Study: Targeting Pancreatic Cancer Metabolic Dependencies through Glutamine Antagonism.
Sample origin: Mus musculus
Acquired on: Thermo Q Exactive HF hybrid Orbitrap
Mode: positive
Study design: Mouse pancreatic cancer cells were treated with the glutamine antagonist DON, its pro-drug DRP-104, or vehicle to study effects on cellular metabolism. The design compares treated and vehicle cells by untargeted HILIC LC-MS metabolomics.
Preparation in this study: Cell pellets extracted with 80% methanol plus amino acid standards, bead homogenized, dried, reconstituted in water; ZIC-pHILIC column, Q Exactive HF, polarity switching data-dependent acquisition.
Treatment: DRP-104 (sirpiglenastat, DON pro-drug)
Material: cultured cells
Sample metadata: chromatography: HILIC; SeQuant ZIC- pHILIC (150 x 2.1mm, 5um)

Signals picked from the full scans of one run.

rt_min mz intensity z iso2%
11.16 130.0693 4.5e5 - -
11.18 90.0555 1.7e7 1 -
11.20 94.0625 3.4e6 - -
11.24 170.0576 6.9e5 - -
11.24 90.0918 6.6e5 - -
11.24 187.0697 3.0e5 - -
11.26 213.0980 3.8e6 - -
11.33 234.0767 6.1e6 1 2
11.33 203.0524 1.5e6 1 -
11.33 250.0506 7.6e5 - -
11.33 273.0507 5.7e5 1 -
11.35 251.0692 1.1e7 1 2
11.35 335.0938 7.1e5 1 -
11.35 146.0924 3.8e5 - -
11.42 258.1097 5.9e7 1 -
11.42 130.1590 1.3e7 1 -
11.42 213.0980 4.4e6 - -
11.42 104.1073 2.3e6 - -
11.42 171.1127 1.9e6 - -
11.42 137.0457 1.0e6 - -
11.42 354.2839 8.0e5 1 -
11.42 116.0708 6.8e5 - -
11.44 110.0273 1.4e6 - -
11.44 169.0583 1.2e6 1 -
11.46 330.0723 5.0e6 1 3
11.46 149.0233 5.4e5 - -
11.49 346.0460 3.4e5 1 14
11.53 147.0763 8.4e7 1 -
11.53 130.0499 8.4e7 1 -
11.53 101.0713 1.5e6 1 -
11.53 171.0763 1.4e6 1 -
11.53 148.0734 4.3e5 - -
11.56 308.0905 3.6e7 1 3
11.56 179.0484 6.3e5 - -
11.58 519.1772 4.5e5 1 10
11.58 147.1081 3.4e5 - -
11.58 130.0765 3.2e5 - -
11.67 126.0220 9.4e6 1 3
11.71 90.0555 6.8e6 1 -
11.71 148.0040 3.2e5 - -
